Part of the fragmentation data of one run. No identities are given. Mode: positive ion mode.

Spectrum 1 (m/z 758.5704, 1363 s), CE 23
{"mz_values": [133.906,143.925,149.045,167.056,184.074,195.029,221.085,225.043,239.095,281.051,282.052,295.104,299.062,300.062,341.018,355.070,356.071,359.029,360.029,415.036,416.038,429.088,430.089,503.107,504.109,519.068,649.748,696.162], "intensity_values": [3.46,3.78,14.27,5.22,15.01,3.42,14.94,8.13,20.08,34.74,5.16,10.16,100.00,14.86,12.82,49.93,4.24,35.38,9.00,37.62,6.68,60.30,14.67,48.24,15.34,4.20,3.72,3.18]}

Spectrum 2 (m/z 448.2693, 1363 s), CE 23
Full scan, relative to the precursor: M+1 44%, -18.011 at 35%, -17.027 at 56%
{"mz_values": [105.119,145.093,267.014,289.246], "intensity_values": [93.46,87.21,100.00,97.85]}

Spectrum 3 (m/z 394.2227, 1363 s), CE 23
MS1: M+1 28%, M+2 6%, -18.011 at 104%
{"mz_values": [61.075,73.980,132.092,197.118,200.062,217.941,239.269,291.883,390.039], "intensity_values": [89.04,88.98,88.58,81.21,84.73,92.90,100.00,88.11,91.37]}

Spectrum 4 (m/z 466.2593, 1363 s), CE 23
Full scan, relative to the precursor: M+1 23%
{"mz_values": [51.455,65.297,65.871,70.564,103.146,106.839,134.637,172.569,175.070,196.451,340.830,361.060], "intensity_values": [86.62,89.40,91.26,91.06,83.40,100.00,87.70,98.73,77.15,82.71,83.69,86.18]}

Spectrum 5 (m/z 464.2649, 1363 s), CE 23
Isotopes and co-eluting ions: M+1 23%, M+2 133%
{"mz_values": [55.792,60.318,65.605,65.837,90.586,130.972,191.936,200.394,256.007], "intensity_values": [77.29,78.81,74.22,73.97,62.65,100.00,79.15,80.37,77.05]}

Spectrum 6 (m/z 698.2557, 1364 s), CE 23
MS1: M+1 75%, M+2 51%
{"mz_values": [221.084,239.094,295.103,369.123,637.756], "intensity_values": [62.30,100.00,85.11,57.96,39.94]}

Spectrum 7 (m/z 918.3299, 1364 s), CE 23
{"mz_values": [234.090,260.886,325.115,457.383,465.958,557.836,812.358], "intensity_values": [88.43,87.16,97.71,81.01,84.28,100.00,85.99]}

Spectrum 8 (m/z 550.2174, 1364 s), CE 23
{"mz_values": [59.583,70.302,82.279,84.571,106.493,129.864,160.379,169.098,259.397,319.521], "intensity_values": [83.45,75.20,100.00,80.96,97.90,72.66,73.34,81.98,82.71,86.47]}

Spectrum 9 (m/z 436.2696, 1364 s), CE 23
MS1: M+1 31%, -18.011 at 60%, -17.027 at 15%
{"mz_values": [126.975,182.027,194.987,225.970,228.252], "intensity_values": [74.66,83.64,81.69,100.00,90.53]}

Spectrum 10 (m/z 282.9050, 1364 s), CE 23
{"mz_values": [59.091,70.995,77.108,202.066,204.969,245.053], "intensity_values": [67.11,71.83,62.93,100.00,64.54,71.08]}

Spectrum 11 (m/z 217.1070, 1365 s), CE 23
{"mz_values": [141.915,155.070,217.106], "intensity_values": [23.29,29.81,100.00]}

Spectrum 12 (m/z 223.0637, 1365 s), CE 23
{"mz_values": [74.097,80.929,106.032,182.988,223.064], "intensity_values": [22.67,24.78,21.74,23.32,100.00]}

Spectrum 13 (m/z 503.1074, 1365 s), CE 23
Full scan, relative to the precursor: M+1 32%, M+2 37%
{"mz_values": [54.030,64.895,86.050,202.046,219.771,275.905,281.051,299.062,303.103,359.030,415.036,465.220,471.017], "intensity_values": [31.03,27.86,25.95,26.49,27.69,33.59,27.03,100.00,26.20,32.74,63.33,34.38,29.74]}

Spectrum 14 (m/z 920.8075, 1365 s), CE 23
{"mz_values": [240.060,257.320,420.454,425.328,481.579,795.134,827.775], "intensity_values": [100.00,78.74,96.71,82.54,89.12,80.42,88.88]}

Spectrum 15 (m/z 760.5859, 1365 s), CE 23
{"mz_values": [89.079,149.045,154.148,184.073,221.085,239.094,281.051,282.053,299.061,300.062,301.060,355.071,356.070,357.068,359.029,360.030,361.027,415.037,416.038,417.036,429.089,430.089,431.086,432.087,503.106,504.109,505.104,760.586], "intensity_values": [10.44,10.55,10.81,92.77,16.47,12.71,24.72,19.17,100.00,31.81,31.03,25.56,20.63,25.02,38.40,16.83,19.93,14.32,24.79,29.86,18.41,20.52,50.54,10.47,10.29,19.65,44.21,28.81]}

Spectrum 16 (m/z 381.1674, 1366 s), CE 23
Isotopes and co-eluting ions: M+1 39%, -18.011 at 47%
{"mz_values": [51.576,121.277,131.655,153.632,198.051,381.167], "intensity_values": [4.97,4.68,4.98,5.27,5.21,100.00]}

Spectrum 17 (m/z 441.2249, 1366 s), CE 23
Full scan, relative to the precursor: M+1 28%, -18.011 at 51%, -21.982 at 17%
{"mz_values": [101.902,123.055,162.835,233.254,441.224], "intensity_values": [3.18,3.45,3.31,3.29,100.00]}

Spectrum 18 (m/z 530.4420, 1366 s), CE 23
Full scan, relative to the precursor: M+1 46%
{"mz_values": [58.887,158.013,164.851,236.871,334.858], "intensity_values": [95.56,87.40,81.20,100.00,95.12]}

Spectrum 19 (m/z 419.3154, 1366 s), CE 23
{"mz_values": [51.031,57.043,57.949,94.920,305.178,329.386], "intensity_values": [89.16,83.15,92.53,83.89,100.00,80.86]}

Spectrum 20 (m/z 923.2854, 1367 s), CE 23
{"mz_values": [165.364,193.373,247.582,676.667,882.524,923.285], "intensity_values": [6.38,5.84,7.56,6.35,7.29,100.00]}

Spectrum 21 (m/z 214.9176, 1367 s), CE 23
{"mz_values": [67.009,106.888,123.089,172.901,214.917], "intensity_values": [46.48,51.10,53.18,53.44,100.00]}

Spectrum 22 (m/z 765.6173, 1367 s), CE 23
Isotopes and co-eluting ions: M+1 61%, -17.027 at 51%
{"mz_values": [121.949,131.892,184.074,196.021,240.201,343.712,362.108,568.941,654.497], "intensity_values": [18.68,18.76,100.00,20.56,17.59,20.46,18.40,18.07,18.47]}

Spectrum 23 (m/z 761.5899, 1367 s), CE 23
{"mz_values": [107.967,108.086,184.073,189.100,227.039,240.096,281.051,299.062,300.063,301.060,357.070,361.027,417.036,431.088,432.088,504.110,505.110,506.106,540.317], "intensity_values": [34.59,33.59,100.00,31.62,26.93,32.08,32.42,80.18,60.11,79.74,47.02,36.21,32.89,77.78,79.00,46.88,37.26,42.60,32.81]}

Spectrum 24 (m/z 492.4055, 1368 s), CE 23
{"mz_values": [58.363,59.807,61.672,62.284,62.418,96.722,124.525,246.575,272.624,289.897,325.741,423.194], "intensity_values": [78.32,84.91,83.74,78.03,86.67,81.74,95.70,81.74,91.16,100.00,89.55,80.22]}

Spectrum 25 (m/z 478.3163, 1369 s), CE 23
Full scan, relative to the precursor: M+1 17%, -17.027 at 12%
{"mz_values": [83.000,116.904,129.828,176.830,200.168,201.108], "intensity_values": [100.00,77.64,72.12,85.69,87.30,73.97]}

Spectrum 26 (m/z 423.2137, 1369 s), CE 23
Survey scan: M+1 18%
{"mz_values": [50.505,64.549,68.415,68.724,142.379,166.571,310.010,423.214], "intensity_values": [9.48,7.78,9.65,10.03,8.62,8.86,8.97,100.00]}

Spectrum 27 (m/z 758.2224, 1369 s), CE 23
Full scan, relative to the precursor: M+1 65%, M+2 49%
{"mz_values": [143.889,149.045,167.056,184.074,221.085,225.043,239.095,281.051,295.103,299.062,341.019,355.070,359.029,415.037,429.089,430.951,475.003,503.106,758.221], "intensity_values": [4.57,8.44,7.40,9.70,15.69,10.28,21.98,38.87,6.07,100.00,12.50,41.28,31.62,46.70,62.45,4.30,5.94,50.05,9.29]}

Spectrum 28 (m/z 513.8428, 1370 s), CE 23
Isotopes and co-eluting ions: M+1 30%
{"mz_values": [54.990,79.949,140.162,283.055], "intensity_values": [86.62,85.06,100.00,98.29]}

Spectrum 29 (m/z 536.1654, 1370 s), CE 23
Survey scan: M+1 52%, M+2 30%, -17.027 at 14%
{"mz_values": [174.949,281.052,299.062,299.691,324.850,489.081,503.105], "intensity_values": [24.10,25.85,100.00,25.88,24.90,27.91,51.27]}

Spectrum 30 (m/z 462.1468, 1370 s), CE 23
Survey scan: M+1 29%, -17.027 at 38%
{"mz_values": [57.995,61.940,90.033,106.969,198.975,244.734,352.048], "intensity_values": [81.05,73.88,75.05,81.25,77.44,100.00,92.87]}

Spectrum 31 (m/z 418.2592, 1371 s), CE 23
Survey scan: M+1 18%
{"mz_values": [54.005,89.912,205.932,206.871,220.875,225.944,366.032], "intensity_values": [78.12,100.00,79.88,79.98,82.71,80.08,82.76]}

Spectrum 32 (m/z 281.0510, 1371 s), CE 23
{"mz_values": [71.052,78.011,151.953,194.905,253.718,281.052], "intensity_values": [48.39,49.49,47.24,39.58,42.85,100.00]}

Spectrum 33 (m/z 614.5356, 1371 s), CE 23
{"mz_values": [66.059,78.089,108.047,317.152,343.414,357.070,519.531], "intensity_values": [53.47,63.09,49.10,64.21,57.18,100.00,66.99]}

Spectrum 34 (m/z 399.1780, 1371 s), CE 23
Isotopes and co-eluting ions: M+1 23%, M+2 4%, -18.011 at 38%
{"mz_values": [52.006,64.933,75.928,123.937,186.008,204.808,281.935,314.698,343.243,399.178], "intensity_values": [1.68,1.80,1.60,1.91,1.58,1.63,1.72,1.54,1.84,100.00]}

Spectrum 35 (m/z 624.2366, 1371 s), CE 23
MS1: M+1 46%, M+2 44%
{"mz_values": [82.593,122.390,122.449,129.702,141.159,211.570,295.104,296.670,316.484,503.235], "intensity_values": [82.03,88.09,84.13,87.35,93.95,94.48,78.27,100.00,93.16,90.19]}

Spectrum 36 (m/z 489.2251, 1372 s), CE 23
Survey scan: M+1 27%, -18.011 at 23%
{"mz_values": [71.014,189.087,272.738,330.805,358.961,489.225], "intensity_values": [6.75,7.36,8.00,8.14,7.56,100.00]}

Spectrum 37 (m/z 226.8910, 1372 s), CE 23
{"mz_values": [52.994,58.930,90.977,226.891], "intensity_values": [53.32,48.90,60.64,100.00]}

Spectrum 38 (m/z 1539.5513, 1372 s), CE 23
{"mz_values": [166.766,202.906,214.023,229.305,336.575,359.340,467.276,484.585,530.667,553.222,557.616,669.742,740.471,839.996,873.791,889.979,997.888], "intensity_values": [100.00,78.81,80.57,90.77,81.79,91.26,97.90,81.25,95.17,79.39,94.38,97.90,83.15,99.61,85.01,99.51,90.38]}

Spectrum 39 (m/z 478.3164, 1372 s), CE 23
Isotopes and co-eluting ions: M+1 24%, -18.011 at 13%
{"mz_values": [59.973,247.729,308.185,393.096], "intensity_values": [82.32,79.10,87.26,100.00]}

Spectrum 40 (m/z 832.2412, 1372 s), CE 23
{"mz_values": [101.947,167.057,221.085,228.937,239.095,247.063,281.051,294.045,299.062,355.070,359.028,375.871,415.037,429.090,503.106,600.053,628.922], "intensity_values": [6.61,7.46,12.54,6.49,17.11,7.32,14.58,6.95,30.18,100.00,9.80,7.23,14.93,8.67,10.42,7.51,8.74]}

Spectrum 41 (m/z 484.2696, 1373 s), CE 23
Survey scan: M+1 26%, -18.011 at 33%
{"mz_values": [57.081,59.030,156.855,337.858,484.275], "intensity_values": [78.96,82.62,87.65,72.95,100.00]}

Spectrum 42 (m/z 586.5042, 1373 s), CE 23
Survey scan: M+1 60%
{"mz_values": [99.133,105.874,111.984,154.144,215.863,225.776,540.084], "intensity_values": [82.96,86.82,76.37,93.60,75.34,83.74,100.00]}

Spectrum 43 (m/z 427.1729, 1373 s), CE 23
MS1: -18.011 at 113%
{"mz_values": [106.995,220.005,275.970,427.173], "intensity_values": [13.33,12.81,13.53,100.00]}

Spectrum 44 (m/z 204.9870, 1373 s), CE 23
{"mz_values": [75.958,100.027,100.032,204.987], "intensity_values": [14.76,14.29,13.51,100.00]}

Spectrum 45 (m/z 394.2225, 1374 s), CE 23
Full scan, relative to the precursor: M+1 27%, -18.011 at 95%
{"mz_values": [53.974,56.069,61.029,90.095,95.869,136.082,271.918,389.320], "intensity_values": [77.10,100.00,85.95,83.06,77.23,80.87,94.40,85.29]}

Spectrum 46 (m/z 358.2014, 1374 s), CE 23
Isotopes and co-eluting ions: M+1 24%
{"mz_values": [84.629,113.411,157.224,227.535,336.117], "intensity_values": [78.36,100.00,81.79,74.03,91.04]}

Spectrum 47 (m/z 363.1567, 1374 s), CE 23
{"mz_values": [78.942,88.978,111.912,194.805,233.055,294.879,331.328,355.245,363.156], "intensity_values": [20.69,15.30,15.60,16.87,30.96,21.57,16.66,18.02,100.00]}

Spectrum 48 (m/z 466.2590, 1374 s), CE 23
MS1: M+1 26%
{"mz_values": [61.066,75.962,127.981,137.182,179.927,193.865,427.007], "intensity_values": [94.92,100.00,90.77,90.43,81.74,79.35,98.93]}

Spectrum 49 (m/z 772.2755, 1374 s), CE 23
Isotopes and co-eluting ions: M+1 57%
{"mz_values": [80.948,184.074,239.095,359.977,371.897,374.080,481.155,610.117], "intensity_values": [25.44,100.00,46.24,30.93,28.69,22.72,31.40,31.15]}

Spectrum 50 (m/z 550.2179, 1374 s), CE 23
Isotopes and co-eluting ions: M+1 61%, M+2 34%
{"mz_values": [74.057,88.899,245.857], "intensity_values": [92.97,92.10,100.00]}

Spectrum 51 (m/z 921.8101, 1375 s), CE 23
{"mz_values": [233.741,245.262,313.145,387.276,453.428], "intensity_values": [88.33,91.94,100.00,96.48,90.09]}

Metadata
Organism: Homo sapiens
MS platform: Thermo Orbitrap Exploris 240
Preparation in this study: Cells washed with PBS, scraped in cold 50% methanol, lipids extracted twice with chloroform, dried, resuspended in methanol:chloroform:isopropanol 1:1:1; reverse-phase C18 UHPLC, Orbitrap Exploris 240, positive mode, full scan with dd-MS2.
Sample: material: cultured fibroblast cells; treatment: mock infection; time: 24 hours post infection; strain: HFF-hTERT fibroblasts; chromatography: Reversed phase; Phenomenex Kinetex C18 (100 x 2.1mm,2.6um)
Title: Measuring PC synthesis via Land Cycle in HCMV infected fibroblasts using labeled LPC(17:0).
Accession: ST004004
